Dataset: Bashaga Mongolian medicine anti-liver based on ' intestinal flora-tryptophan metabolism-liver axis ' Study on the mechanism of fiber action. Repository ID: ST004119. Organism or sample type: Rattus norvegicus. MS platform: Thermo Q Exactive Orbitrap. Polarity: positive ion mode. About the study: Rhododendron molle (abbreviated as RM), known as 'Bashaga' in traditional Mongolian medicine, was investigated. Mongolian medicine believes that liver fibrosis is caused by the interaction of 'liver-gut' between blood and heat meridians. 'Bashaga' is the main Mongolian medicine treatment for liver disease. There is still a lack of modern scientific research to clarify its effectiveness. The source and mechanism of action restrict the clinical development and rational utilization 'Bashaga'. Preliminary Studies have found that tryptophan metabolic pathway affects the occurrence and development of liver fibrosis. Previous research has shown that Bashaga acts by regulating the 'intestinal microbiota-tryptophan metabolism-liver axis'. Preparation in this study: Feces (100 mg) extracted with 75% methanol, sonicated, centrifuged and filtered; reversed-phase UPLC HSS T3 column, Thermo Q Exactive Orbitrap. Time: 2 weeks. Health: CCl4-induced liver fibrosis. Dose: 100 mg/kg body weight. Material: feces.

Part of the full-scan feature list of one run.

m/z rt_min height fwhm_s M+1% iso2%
513.3375 11.70 5.2e5 15 - -
611.4279 11.70 3.9e5 13 - -
179.1794 11.70 3.7e5 8 - -
547.3971 11.70 3.3e5 28 - -
677.4964 11.74 1.8e6 11 44 -
625.5008 11.74 1.2e6 13 39 -
165.0910 11.74 1.1e6 9 - -
555.3980 11.74 8.9e5 9 36 -
430.3306 11.74 7.7e5 8 - -
395.2199 11.74 6.0e5 9 - -
497.3602 11.74 4.5e5 19 - -
445.2768 11.74 4.3e5 15 - -
435.3828 11.74 4.2e5 13 - -
644.4569 11.74 4.0e5 36 - -
571.3969 11.74 3.9e5 26 - -
558.3820 11.74 3.7e5 30 - -
584.4210 11.74 3.6e5 26 - -
631.4533 11.74 3.3e5 21 - -
605.4761 11.74 3.3e5 32 - -
311.2576 11.74 2.9e5 34 - -
640.5135 11.74 2.4e5 17 - -
132.1019 11.74 2.2e5 17 - -
362.3047 11.77 1.8e6 7 - -
533.3841 11.77 1.1e6 9 - -
511.3711 11.81 1.4e6 6 23 -
513.8488 11.81 1.1e6 6 - -
354.3362 11.81 7.8e5 6 - -
297.2422 11.81 3.9e5 11 - -
295.2265 11.81 2.9e5 32 - -
381.3511 11.81 2.4e5 9 - -
210.1569 11.81 2.4e5 28 - -
741.4744 11.85 2.1e6 9 46 -
960.6813 11.85 1.8e6 6 - -
396.3467 11.85 1.7e6 15 - -
200.2279 11.85 1.6e6 68 - -
736.5189 11.85 1.4e6 9 - -
384.3467 11.85 1.0e6 17 34 -
965.6376 11.85 8.7e5 9 - -
692.4931 11.85 7.4e5 6 - -
698.4517 11.85 5.5e5 6 - -
489.3575 11.85 5.2e5 9 - -
556.5293 11.85 4.5e5 24 - -
661.4641 11.85 4.0e5 28 - -
411.3253 11.85 3.9e5 41 - -
112.5199 11.85 3.7e5 15 - -
533.4194 11.85 3.0e5 47 - -
485.2493 11.85 2.9e5 56 - -
400.4013 11.85 2.8e5 19 - -
426.3805 11.85 2.0e5 11 - -
916.6552 11.88 1.7e6 9 - -
419.3513 11.88 1.1e6 11 - -
921.6106 11.88 6.6e5 6 - -
511.3026 11.88 5.6e5 11 - -
422.3600 11.88 5.3e5 15 - -
626.4826 11.88 5.2e5 9 - -
578.5110 11.88 3.6e5 19 - -
877.5846 11.92 1.6e6 6 - -
313.2522 11.92 1.5e6 9 - -
391.3354 11.92 1.3e6 6 - -
395.3130 11.92 1.2e6 9 - -
589.3129 11.92 9.7e5 9 - -
440.3258 11.92 7.5e5 15 - -
327.2679 11.92 5.9e5 11 - -
441.3327 11.92 4.0e5 30 - -
467.3495 11.92 3.9e5 15 - -
597.4485 11.92 3.9e5 24 - -
703.5104 11.92 3.5e5 26 - -
423.3235 11.92 2.9e5 11 - -
565.2729 11.92 2.6e5 47 - -
671.4849 11.92 2.1e5 26 - -
311.1850 11.92 1.8e5 15 - -
265.2524 11.92 1.7e5 13 - -
469.3287 11.95 1.6e6 9 29 -
833.5582 11.95 1.6e6 6 - -
219.1742 11.95 1.4e6 9 - -
439.3570 11.95 1.2e6 11 34 -
429.3361 11.95 1.2e6 9 - -
259.2054 11.95 1.1e6 9 - -
177.1638 11.95 1.0e6 11 - -
455.3345 11.95 9.3e5 13 - -
611.4637 11.95 8.8e5 15 45 -
175.1482 11.95 7.8e5 11 - -
573.4123 11.95 7.7e5 30 41 -
587.4093 11.95 7.2e5 13 36 -
499.3600 11.95 6.5e5 6 - -
395.3304 11.95 5.5e5 11 - -
607.4909 11.95 5.4e5 13 - -
283.2631 11.95 4.9e5 15 - -
625.4433 11.95 4.8e5 37 - -
455.3135 11.95 4.6e5 15 - -
601.4433 11.95 4.1e5 26 - -
527.3705 11.95 3.1e5 17 - -
465.1649 11.95 2.8e5 28 - -
599.4115 11.95 2.8e5 13 - -
451.3180 11.95 2.7e5 15 - -
415.3204 11.95 2.5e5 15 - -
663.4218 11.95 1.9e5 24 - -
629.4167 11.99 2.2e6 11 37 -
789.5316 11.99 1.8e6 9 - -
745.5060 11.99 1.8e6 6 - -
